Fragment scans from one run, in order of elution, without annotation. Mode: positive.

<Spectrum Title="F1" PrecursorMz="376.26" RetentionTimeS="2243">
<mz_values>99.067 111.060 123.150 135.118 157.173 165.130 193.210 208.251 222.217 271.187 292.251 293.225 294.171 301.348 302.205 316.255 320.235 321.113 331.234 341.209 358.278 359.273</mz_values>
<intensity_values>0.19 0.13 0.16 0.09 0.21 0.11 0.09 0.11 0.08 0.08 0.13 0.37 0.10 0.10 0.19 0.09 0.13 1.00 0.09 0.27 0.69 0.96</intensity_values>
</Spectrum>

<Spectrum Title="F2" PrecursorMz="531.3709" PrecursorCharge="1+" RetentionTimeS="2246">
<mz_values>163.207 227.247 255.249 264.169 311.261 325.249 343.072 353.288 397.254 403.476 418.439 426.338 457.728 471.446 472.764 473.470 475.382 484.394 512.864 513.498 514.447 522.080</mz_values>
<intensity_values>0.07 0.31 0.22 0.07 0.08 0.06 0.07 0.06 0.07 0.09 0.08 0.07 0.10 0.10 0.11 0.17 0.80 0.06 0.14 1.00 0.19 0.09</intensity_values>
</Spectrum>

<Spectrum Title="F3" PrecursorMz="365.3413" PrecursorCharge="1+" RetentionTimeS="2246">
<mz_values>95.085 97.101 109.101 111.117 113.060 123.081 123.117 127.075 137.096 137.133 141.091 151.112 151.148 155.107 165.128 165.164 179.143 179.180 193.159 197.154 347.331 365.341</mz_values>
<intensity_values>0.62 0.35 0.88 0.28 1.00 0.38 0.92 0.35 0.38 0.82 0.28 0.29 0.70 0.46 0.22 0.36 0.33 0.26 0.21 0.23 0.40 0.71</intensity_values>
</Spectrum>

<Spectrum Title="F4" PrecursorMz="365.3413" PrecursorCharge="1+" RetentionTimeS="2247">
<mz_values>137.096 151.142 165.175 169.121 179.150 183.115 193.167 197.177 207.166 211.145 221.231 225.173 239.229 253.206 267.196 281.202 291.308 295.249 309.277 319.343 329.329 347.337</mz_values>
<intensity_values>0.10 0.09 0.11 0.12 0.10 0.13 0.09 0.16 0.09 0.14 0.09 0.22 0.23 0.16 0.20 0.29 0.10 0.17 0.16 0.32 0.12 1.00</intensity_values>
</Spectrum>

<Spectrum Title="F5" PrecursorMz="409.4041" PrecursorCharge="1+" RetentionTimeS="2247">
<mz_values>95.085 97.101 99.080 109.101 111.117 121.101 123.117 125.133 127.112 135.117 137.133 141.128 149.132 151.148 163.148 165.164 177.164 179.180 191.180 193.195 352.358 391.393</mz_values>
<intensity_values>0.51 0.60 0.13 1.00 0.61 0.12 0.94 0.29 0.18 0.10 0.55 0.10 0.19 0.61 0.14 0.31 0.10 0.12 0.18 0.13 0.08 0.15</intensity_values>
</Spectrum>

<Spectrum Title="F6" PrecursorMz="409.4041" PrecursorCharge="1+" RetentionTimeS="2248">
<mz_values>95.120 97.128 109.127 123.112 137.139 139.164 151.168 153.193 165.208 179.182 191.237 207.212 225.230 249.260 267.324 275.321 293.326 349.408 353.334 365.416 373.430 391.398</mz_values>
<intensity_values>0.07 0.05 0.11 0.11 0.08 0.04 0.19 0.04 0.11 0.06 0.04 0.05 0.03 0.04 0.05 0.04 0.04 0.04 0.05 0.03 0.20 1.00</intensity_values>
</Spectrum>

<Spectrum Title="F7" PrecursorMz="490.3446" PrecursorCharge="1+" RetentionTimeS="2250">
<mz_values>123.158 149.043 151.167 165.182 193.209 207.170 279.178 333.303 337.350 347.341 391.226 403.289 415.489 431.489 433.316 434.361 435.337 455.417 459.547 473.417 474.315 483.106</mz_values>
<intensity_values>0.04 0.02 0.03 0.03 0.02 0.03 0.02 0.03 0.03 0.02 0.03 0.03 0.02 0.07 0.11 0.07 0.34 0.11 0.02 1.00 0.07 0.03</intensity_values>
</Spectrum>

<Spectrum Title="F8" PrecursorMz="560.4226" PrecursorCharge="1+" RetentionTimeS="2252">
<mz_values>233.179 363.201 388.396 417.344 419.429 420.343 434.357 472.320 473.277 474.301 499.023 501.338 502.519 504.342 514.255 515.556 517.389 525.197 528.453 541.668 542.603 543.478</mz_values>
<intensity_values>0.03 0.06 0.04 0.03 0.05 0.04 0.03 0.03 1.00 0.05 0.06 0.04 0.06 0.12 0.05 0.05 0.05 0.20 0.03 0.07 0.21 0.09</intensity_values>
</Spectrum>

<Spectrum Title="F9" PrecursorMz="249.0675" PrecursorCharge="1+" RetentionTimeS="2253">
<mz_values>108.956 118.148 122.072 123.155 133.154 135.164 140.000 147.168 150.159 151.066 164.064 176.997 179.157 208.067 230.171 231.199</mz_values>
<intensity_values>0.05 0.06 0.08 0.07 0.04 0.10 0.06 0.08 0.12 0.16 0.04 0.11 0.15 0.05 0.07 1.00</intensity_values>
</Spectrum>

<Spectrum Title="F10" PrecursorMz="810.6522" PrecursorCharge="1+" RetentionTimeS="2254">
<mz_values>338.342 361.213 417.237 473.283 473.920 499.279 625.495</mz_values>
<intensity_values>0.02 0.05 0.17 1.00 0.04 0.11 0.14</intensity_values>
</Spectrum>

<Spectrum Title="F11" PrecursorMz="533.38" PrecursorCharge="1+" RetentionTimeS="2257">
<mz_values>123.163 196.237 210.210 213.193 361.332 407.259 417.429 421.434 433.371 449.493 457.399 459.407 473.432 474.322 475.419 476.435 477.427 497.551 505.555 514.426 515.483 516.500</mz_values>
<intensity_values>0.04 0.03 0.03 0.03 0.03 0.03 0.07 0.03 0.03 0.05 0.05 0.10 0.98 0.71 0.29 0.03 0.10 0.09 0.04 0.06 1.00 0.12</intensity_values>
</Spectrum>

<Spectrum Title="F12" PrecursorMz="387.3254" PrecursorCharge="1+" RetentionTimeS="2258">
<mz_values>173.207 201.113 219.163 331.123 352.359 369.346 370.291 387.327</mz_values>
<intensity_values>0.09 1.00 0.07 0.09 0.05 0.09 0.23 0.23</intensity_values>
</Spectrum>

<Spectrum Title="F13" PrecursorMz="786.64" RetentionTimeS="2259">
<mz_values>95.085 133.086 171.139 184.074 199.169 207.999 227.201 228.205 255.232 283.264 309.280 310.283 314.342 361.194 362.196 363.201 417.255 418.259 419.261 474.320 475.326 601.519</mz_values>
<intensity_values>0.03 0.06 0.11 1.00 0.04 0.08 0.41 0.08 0.05 0.04 0.06 0.02 0.40 0.03 0.05 0.03 0.03 0.08 0.05 0.04 0.04 0.18</intensity_values>
</Spectrum>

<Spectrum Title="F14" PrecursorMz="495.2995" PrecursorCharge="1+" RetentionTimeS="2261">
<mz_values>201.213 267.200 435.368 437.335 439.396 448.471 449.491 452.419 459.404 476.490 477.549 478.563</mz_values>
<intensity_values>0.02 0.03 0.04 0.09 0.16 1.00 0.05 0.02 0.04 0.17 0.42 0.26</intensity_values>
</Spectrum>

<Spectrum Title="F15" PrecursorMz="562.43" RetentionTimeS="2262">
<mz_values>95.095 116.152 123.117 132.019 293.764 315.764 329.012 361.198 389.053 419.265 420.234 450.213 481.781 535.295 544.471</mz_values>
<intensity_values>0.35 0.33 0.47 0.39 0.35 0.39 0.71 0.42 1.00 0.51 0.44 0.53 0.36 0.64 0.91</intensity_values>
</Spectrum>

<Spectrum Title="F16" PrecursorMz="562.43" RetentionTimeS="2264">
<mz_values>329.114 407.222 467.084 473.514 474.499 475.249 476.336 484.328 501.328 502.494 503.476 504.443 506.301 507.168 516.733 517.514 526.651 527.466 535.256 543.700 544.515 545.359</mz_values>
<intensity_values>0.25 0.07 1.00 0.05 0.12 0.12 0.08 0.06 0.08 0.08 0.06 0.07 0.19 0.05 0.06 0.07 0.08 0.06 0.06 0.20 0.82 0.29</intensity_values>
</Spectrum>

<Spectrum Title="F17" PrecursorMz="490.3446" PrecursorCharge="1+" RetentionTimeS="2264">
<mz_values>123.118 127.952 240.900 321.129 322.129 371.083 377.189 378.191 379.433 400.393 434.255 485.075</mz_values>
<intensity_values>0.05 0.05 0.04 0.08 0.18 0.04 0.39 1.00 0.05 0.04 0.28 0.04</intensity_values>
</Spectrum>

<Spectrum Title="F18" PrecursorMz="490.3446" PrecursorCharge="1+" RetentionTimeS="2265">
<mz_values>378.329 433.231 434.268 472.519 473.463</mz_values>
<intensity_values>0.10 0.21 1.00 0.14 0.12</intensity_values>
</Spectrum>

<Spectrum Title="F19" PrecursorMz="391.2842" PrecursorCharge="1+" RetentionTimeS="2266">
<mz_values>71.075 113.090 149.019 166.979 261.101 279.134 333.402 335.331 373.367</mz_values>
<intensity_values>0.11 0.27 1.00 0.23 0.13 0.85 0.03 0.04 0.15</intensity_values>
</Spectrum>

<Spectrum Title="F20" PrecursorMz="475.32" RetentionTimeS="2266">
<mz_values>109.101 111.117 306.137 307.137 361.193 362.196 363.199 418.259 419.262</mz_values>
<intensity_values>0.04 0.02 0.03 0.04 0.11 0.63 0.98 0.30 1.00</intensity_values>
</Spectrum>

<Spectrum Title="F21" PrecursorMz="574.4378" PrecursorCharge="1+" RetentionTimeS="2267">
<mz_values>153.057 227.230 308.353 427.370 450.248 455.431 462.421 473.509 490.464 511.442 516.490 517.660 518.445 519.146 529.497 537.604 538.610 539.475 555.525 556.506 557.433 565.354</mz_values>
<intensity_values>0.11 0.18 0.10 0.28 0.09 0.12 0.10 0.32 0.09 0.15 0.22 0.13 0.33 0.41 0.25 0.09 0.16 0.16 0.40 1.00 0.60 0.11</intensity_values>
</Spectrum>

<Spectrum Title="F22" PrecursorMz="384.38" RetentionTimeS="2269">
<mz_values>298.310 323.331 325.338 366.373 384.384</mz_values>
<intensity_values>0.03 1.00 0.03 0.14 0.50</intensity_values>
</Spectrum>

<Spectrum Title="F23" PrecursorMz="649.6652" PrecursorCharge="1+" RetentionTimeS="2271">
<mz_values>155.122 156.835 158.873 172.220 184.074 280.862 312.326 380.083 566.714</mz_values>
<intensity_values>0.03 0.03 0.03 0.04 0.24 0.03 1.00 0.03 0.03</intensity_values>
</Spectrum>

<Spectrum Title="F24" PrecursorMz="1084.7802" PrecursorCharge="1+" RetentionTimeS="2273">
<mz_values>227.149 255.177 271.160 283.233 299.335 359.301 387.226 1067.712</mz_values>
<intensity_values>0.38 1.00 0.02 0.05 0.03 0.04 0.02 0.15</intensity_values>
</Spectrum>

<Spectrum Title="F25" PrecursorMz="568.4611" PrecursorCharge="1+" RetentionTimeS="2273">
<mz_values>102.091 123.117 311.295 328.321 368.353 394.368 568.457</mz_values>
<intensity_values>0.02 0.19 0.13 0.03 1.00 0.05 0.18</intensity_values>
</Spectrum>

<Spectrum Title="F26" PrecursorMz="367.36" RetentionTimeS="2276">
<mz_values>95.109 109.149 111.140 123.099 125.169 149.113 167.219 191.236 205.253 213.134 227.260 241.246 255.259 269.299 283.327 293.187 297.330 309.362 311.273 331.358 349.354 350.284</mz_values>
<intensity_values>0.05 0.06 0.06 0.07 0.06 0.04 0.04 0.07 0.04 0.04 0.07 0.08 0.09 0.08 0.09 0.04 0.07 0.06 0.16 0.22 1.00 0.05</intensity_values>
</Spectrum>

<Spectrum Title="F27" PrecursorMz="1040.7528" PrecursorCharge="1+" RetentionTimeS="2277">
<mz_values>227.150 255.182 283.256 299.159 387.305 1023.180 1023.878</mz_values>
<intensity_values>0.58 1.00 0.09 0.03 0.03 0.03 0.12</intensity_values>
</Spectrum>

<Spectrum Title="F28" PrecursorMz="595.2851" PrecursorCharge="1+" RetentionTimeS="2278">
<mz_values>239.243 311.382 322.115 483.434 537.539 539.389 576.609 578.138</mz_values>
<intensity_values>0.31 0.03 0.29 0.02 0.02 0.30 0.06 1.00</intensity_values>
</Spectrum>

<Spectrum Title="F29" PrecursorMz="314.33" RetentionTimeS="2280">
<mz_values>254.334 255.313 296.450</mz_values>
<intensity_values>1.00 0.02 0.43</intensity_values>
</Spectrum>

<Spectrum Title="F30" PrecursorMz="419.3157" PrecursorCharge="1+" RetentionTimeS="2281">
<mz_values>85.103 113.145 123.065 127.091 149.041 167.076 181.159 261.084 275.086 279.208 289.232 293.066 307.169 363.253 401.389 402.337</mz_values>
<intensity_values>0.26 0.07 0.03 0.71 0.32 0.07 0.06 0.12 1.00 0.04 0.13 0.43 0.05 0.08 0.25 0.03</intensity_values>
</Spectrum>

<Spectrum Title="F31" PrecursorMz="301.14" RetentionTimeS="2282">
<mz_values>107.985 164.035 188.793 240.233 245.079 257.091 282.316 283.320 301.141</mz_values>
<intensity_values>0.01 0.04 0.01 0.03 0.02 0.01 0.04 0.01 1.00</intensity_values>
</Spectrum>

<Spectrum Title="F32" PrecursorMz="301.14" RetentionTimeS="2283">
<mz_values>95.037 149.141 162.960 165.162 173.187 175.121 187.159 191.225 201.169 203.137 211.144 217.186 227.127 240.298 241.248 245.138 249.124 253.279 255.254 259.161 283.355 284.233</mz_values>
<intensity_values>0.10 0.11 0.08 0.09 0.06 0.17 0.14 0.20 0.17 0.07 0.06 0.18 0.23 0.61 0.25 0.30 0.06 0.10 0.27 0.10 1.00 0.20</intensity_values>
</Spectrum>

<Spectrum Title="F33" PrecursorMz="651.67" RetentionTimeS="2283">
<mz_values>93.069 95.085 105.070 109.101 131.086 184.074 483.194 539.256 595.319</mz_values>
<intensity_values>0.02 0.03 0.02 0.02 0.02 0.06 0.07 1.00 0.97</intensity_values>
</Spectrum>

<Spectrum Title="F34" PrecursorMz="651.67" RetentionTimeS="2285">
<mz_values>312.318 313.335 314.335 339.239 340.243 539.318 540.358 595.340 596.424 633.537 634.558</mz_values>
<intensity_values>0.11 0.20 0.09 0.02 0.02 0.14 0.03 1.00 0.27 0.03 0.02</intensity_values>
</Spectrum>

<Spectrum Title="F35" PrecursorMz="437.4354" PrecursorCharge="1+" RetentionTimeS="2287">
<mz_values>95.091 97.112 109.093 111.102 123.093 125.095 137.112 138.096 139.093 151.164 153.082 165.142 179.205 191.203 193.179 207.192 233.257 235.225 381.305 393.478 401.422 419.421</mz_values>
<intensity_values>0.35 0.28 0.72 0.44 0.61 0.50 0.52 0.17 0.25 1.00 0.24 0.53 0.33 0.33 0.65 0.21 0.20 0.20 0.18 0.17 0.57 0.87</intensity_values>
</Spectrum>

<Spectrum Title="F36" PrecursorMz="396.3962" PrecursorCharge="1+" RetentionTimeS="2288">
<mz_values>95.122 109.093 123.132 124.158 130.099 153.200 165.153 166.186 192.191 296.344 310.382 323.381 336.329 338.411 340.333 341.356 360.386 364.417 365.385 368.364 378.379 379.332</mz_values>
<intensity_values>0.02 0.02 0.02 0.02 0.04 0.02 0.03 0.02 0.03 0.04 0.02 0.29 0.18 0.07 0.04 0.02 0.09 0.02 0.02 0.18 1.00 0.13</intensity_values>
</Spectrum>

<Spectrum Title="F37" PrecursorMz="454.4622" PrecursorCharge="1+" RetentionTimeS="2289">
<mz_values>183.178 267.285 300.354 391.450 394.302 398.437 419.409 422.427 436.436 437.372</mz_values>
<intensity_values>0.02 0.03 0.02 0.02 0.09 0.03 0.04 0.04 0.24 1.00</intensity_values>
</Spectrum>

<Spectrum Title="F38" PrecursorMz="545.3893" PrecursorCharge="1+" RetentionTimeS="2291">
<mz_values>123.131 292.252 419.282 432.384 433.303 457.439 468.856 471.282 482.573 485.477 487.433 488.326 489.333 499.384 500.339 501.386 503.420 509.508 513.429 526.387 527.436 528.494</mz_values>
<intensity_values>0.03 0.03 0.03 0.10 0.08 0.03 0.03 0.07 0.04 0.04 0.09 0.28 1.00 0.11 0.50 0.03 0.04 0.05 0.03 0.03 0.62 0.10</intensity_values>
</Spectrum>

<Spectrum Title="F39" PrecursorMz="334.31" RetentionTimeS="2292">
<mz_values>97.088 123.120 136.157 152.190 157.054 164.211 165.172 167.200 192.229 193.185 194.250 208.192 231.225 243.031 271.321 277.299 278.165 283.207 299.316 306.113 316.349 317.261</mz_values>
<intensity_values>0.08 0.13 0.07 0.10 0.09 0.10 0.09 0.15 0.09 0.08 0.20 0.11 0.12 0.08 0.07 0.07 0.63 0.10 0.12 0.13 1.00 0.30</intensity_values>
</Spectrum>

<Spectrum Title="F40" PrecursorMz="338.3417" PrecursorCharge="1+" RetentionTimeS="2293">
<mz_values>142.126 149.107 163.166 167.080 178.077 195.141 205.198 212.169 226.253 240.127 268.259 303.375 320.228 321.335</mz_values>
<intensity_values>0.05 0.03 0.06 0.02 0.02 0.04 0.02 0.03 0.07 0.05 0.04 0.40 0.04 1.00</intensity_values>
</Spectrum>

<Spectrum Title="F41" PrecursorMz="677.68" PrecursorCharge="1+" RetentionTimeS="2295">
<mz_values>94.096 124.999 133.085 164.832 184.074 185.078 191.070 199.160 200.085 201.091 227.200 234.940 311.299 313.285 374.240 395.270 439.988 455.279 578.079 628.138 631.516 661.563</mz_values>
<intensity_values>0.04 0.07 0.05 0.04 1.00 0.20 0.04 0.04 0.04 0.04 0.08 0.04 0.06 0.04 0.04 0.42 0.04 0.04 0.04 0.04 0.04 0.04</intensity_values>
</Spectrum>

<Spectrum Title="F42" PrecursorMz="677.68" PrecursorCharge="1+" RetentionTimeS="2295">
<mz_values>184.044 303.365 321.379 338.335 339.376 340.359 394.274 395.344 621.423 659.560</mz_values>
<intensity_values>0.03 0.02 0.03 0.51 1.00 0.50 0.02 0.03 0.02 0.06</intensity_values>
</Spectrum>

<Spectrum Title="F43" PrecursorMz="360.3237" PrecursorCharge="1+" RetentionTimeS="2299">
<mz_values>97.096 109.104 135.144 138.926 151.921 169.211 189.223 191.209 194.100 197.188 234.140 238.195 247.168 297.296 299.200 303.285 305.086 324.319 332.340 341.338 342.402 343.293</mz_values>
<intensity_values>0.07 0.07 0.04 0.04 0.05 0.13 0.09 0.26 0.08 0.06 0.05 0.09 0.06 0.20 0.08 0.08 0.39 0.04 0.20 0.05 1.00 0.25</intensity_values>
</Spectrum>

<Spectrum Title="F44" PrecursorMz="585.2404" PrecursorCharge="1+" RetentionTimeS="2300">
<mz_values>211.161 340.037 419.295 475.331 529.505 566.782 568.141</mz_values>
<intensity_values>0.25 0.16 0.02 0.04 0.04 0.07 1.00</intensity_values>
</Spectrum>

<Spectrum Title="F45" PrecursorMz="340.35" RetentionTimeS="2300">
<mz_values>255.306 256.315 284.314 305.337 322.331 323.366</mz_values>
<intensity_values>0.02 0.03 0.04 0.45 0.16 1.00</intensity_values>
</Spectrum>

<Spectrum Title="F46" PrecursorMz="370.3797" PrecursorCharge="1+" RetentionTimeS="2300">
<mz_values>95.085 97.101 102.091 106.086 109.102 128.107 142.122 156.138 277.027 282.314 284.331 303.303 310.310 314.188 324.326 325.330 340.357 342.373 352.358</mz_values>
<intensity_values>0.04 0.02 0.02 0.03 0.02 0.02 0.02 0.02 0.02 0.02 0.08 0.03 0.08 0.07 0.12 0.16 0.06 0.08 1.00</intensity_values>
</Spectrum>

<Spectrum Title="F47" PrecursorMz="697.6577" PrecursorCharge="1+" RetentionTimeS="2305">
<mz_values>227.235 255.244 256.266 283.227 305.285 323.358 340.229 384.407 599.642 609.581 621.684 637.578 638.488 639.510 641.454 644.346 651.512 661.316 662.607 679.575 680.452 689.393</mz_values>
<intensity_values>0.14 0.48 0.09 0.36 0.10 0.42 0.09 1.00 0.23 0.10 0.09 0.34 0.23 0.28 0.12 0.09 0.11 0.12 0.11 0.71 0.52 0.12</intensity_values>
</Spectrum>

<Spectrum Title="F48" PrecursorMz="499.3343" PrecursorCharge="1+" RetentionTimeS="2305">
<mz_values>387.209 443.272 499.334</mz_values>
<intensity_values>0.19 1.00 0.16</intensity_values>
</Spectrum>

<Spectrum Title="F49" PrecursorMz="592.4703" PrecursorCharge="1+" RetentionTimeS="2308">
<mz_values>184.088 282.312 291.143 462.460 480.365 490.334 497.324 515.496 518.530 531.462 532.442 533.515 534.548 535.395 536.284 537.010 547.622 556.475 557.509 573.676 574.534 575.405</mz_values>
<intensity_values>0.29 0.16 0.06 0.07 0.09 0.06 0.06 0.17 0.06 0.11 0.16 0.20 0.11 0.12 0.46 0.05 0.06 0.09 0.12 0.14 1.00 0.25</intensity_values>
</Spectrum>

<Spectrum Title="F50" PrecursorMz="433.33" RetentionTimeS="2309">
<mz_values>123.159 127.084 141.147 149.108 167.096 275.110 279.278 289.087 293.180 307.164 321.305 349.403 363.439 373.375 375.436 377.208 378.033 387.390 415.388 416.267</mz_values>
<intensity_values>0.02 0.26 0.29 0.07 0.08 0.22 0.02 0.23 0.42 0.33 0.04 0.04 0.02 0.02 0.06 1.00 0.03 0.04 0.34 0.04</intensity_values>
</Spectrum>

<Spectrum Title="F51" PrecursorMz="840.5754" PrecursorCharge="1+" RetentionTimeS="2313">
<mz_values>184.085 369.160 653.513 654.529 655.585 656.440 700.348 740.655 742.624 782.720 785.431 804.573 805.702 806.643 822.696 823.719</mz_values>
<intensity_values>0.05 0.04 0.11 0.12 1.00 0.02 0.04 0.02 0.02 0.03 0.13 0.10 0.03 0.32 0.98 0.03</intensity_values>
</Spectrum>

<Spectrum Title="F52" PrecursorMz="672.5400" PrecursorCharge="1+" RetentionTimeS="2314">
<mz_values>363.279 475.464 500.424 501.455 518.558 560.479 561.123 612.620 657.665</mz_values>
<intensity_values>0.03 0.31 0.03 0.07 0.02 1.00 0.03 0.19 0.03</intensity_values>
</Spectrum>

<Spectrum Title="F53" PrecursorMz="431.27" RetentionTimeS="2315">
<mz_values>125.115 141.156 273.032 289.172 307.214 314.365 375.252 413.397</mz_values>
<intensity_values>0.12 0.05 0.03 0.05 0.05 0.08 1.00 0.11</intensity_values>
</Spectrum>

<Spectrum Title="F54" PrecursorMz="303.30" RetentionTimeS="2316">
<mz_values>71.079 95.104 107.091 109.121 121.083 123.166 135.090 149.179 163.083 165.215 177.225 179.213 191.223 201.091 207.225 219.248 233.218 247.221 257.276 261.311 275.275 285.197</mz_values>
<intensity_values>0.05 0.37 0.15 0.32 0.48 0.18 0.86 1.00 0.58 0.11 0.61 0.14 0.32 0.03 0.22 0.22 0.36 0.50 0.04 0.13 0.08 0.24</intensity_values>
</Spectrum>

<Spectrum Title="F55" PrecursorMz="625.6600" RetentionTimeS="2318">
<mz_values>312.325 313.333 314.308 339.255 503.356 519.446 569.204 607.486 608.541</mz_values>
<intensity_values>0.53 1.00 0.48 0.24 0.02 0.04 0.03 0.09 0.04</intensity_values>
</Spectrum>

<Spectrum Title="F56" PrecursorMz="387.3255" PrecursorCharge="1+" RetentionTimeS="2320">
<mz_values>173.123 201.066 219.115 243.166 331.135 352.277 369.196 370.295</mz_values>
<intensity_values>0.08 1.00 0.08 0.04 0.07 0.03 0.08 0.11</intensity_values>
</Spectrum>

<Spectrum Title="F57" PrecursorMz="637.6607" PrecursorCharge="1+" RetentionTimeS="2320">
<mz_values>103.920 135.081 153.840 163.076 179.108 254.740 346.133 363.173 393.088 401.189 402.192 403.194 457.253 458.254 459.258 469.166 507.275 524.266 525.189 581.244 627.008 632.984</mz_values>
<intensity_values>0.04 0.07 0.05 0.21 0.07 0.05 0.05 0.10 0.20 0.13 0.45 0.36 0.10 0.40 0.44 0.06 0.09 0.07 0.42 1.00 0.04 0.05</intensity_values>
</Spectrum>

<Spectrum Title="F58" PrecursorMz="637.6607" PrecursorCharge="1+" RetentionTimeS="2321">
<mz_values>312.361 326.363 458.393 459.368 507.372 515.374 525.239 563.442 579.693 580.533 581.344 582.351 602.593 619.536 620.563 629.260</mz_values>
<intensity_values>0.13 1.00 0.04 0.03 0.02 0.02 0.04 0.03 0.04 0.07 0.94 0.14 0.02 0.09 0.03 0.07</intensity_values>
</Spectrum>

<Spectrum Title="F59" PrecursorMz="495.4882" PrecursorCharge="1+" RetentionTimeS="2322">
<mz_values>95.085 97.101 109.101 120.081 121.101 123.117 140.108 140.144 152.169 154.158 155.108 163.149 180.175 208.170 226.180 270.315 383.135 391.389 439.162 439.207 448.452 478.462</mz_values>
<intensity_values>0.10 0.10 0.29 0.04 0.06 0.10 0.06 0.10 0.06 0.09 0.08 0.08 0.17 0.59 0.39 0.16 0.07 0.05 0.05 0.14 1.00 0.27</intensity_values>
</Spectrum>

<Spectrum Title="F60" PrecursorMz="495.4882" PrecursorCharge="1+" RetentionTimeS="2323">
<mz_values>155.136 208.195 393.434 421.263 434.815 437.380 439.235 440.311 448.472 449.528 459.517 463.413 477.444 478.477 479.485 480.507</mz_values>
<intensity_values>0.04 0.04 0.03 0.04 0.03 0.17 0.10 0.02 1.00 0.04 0.08 0.04 0.62 0.65 0.04 0.02</intensity_values>
</Spectrum>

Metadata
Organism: Homo sapiens
Instrument: LTQ Orbitrap Velos
Preparation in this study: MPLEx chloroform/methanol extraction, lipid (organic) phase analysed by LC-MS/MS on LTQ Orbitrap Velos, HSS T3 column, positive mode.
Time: 36 h
Method: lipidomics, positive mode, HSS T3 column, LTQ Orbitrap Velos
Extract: MPLEx chloroform phase (lipids)
Treatment: mock infection
Material: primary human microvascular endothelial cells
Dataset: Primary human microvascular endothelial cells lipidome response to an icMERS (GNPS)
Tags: omics, lipidomics, MERS-CoV
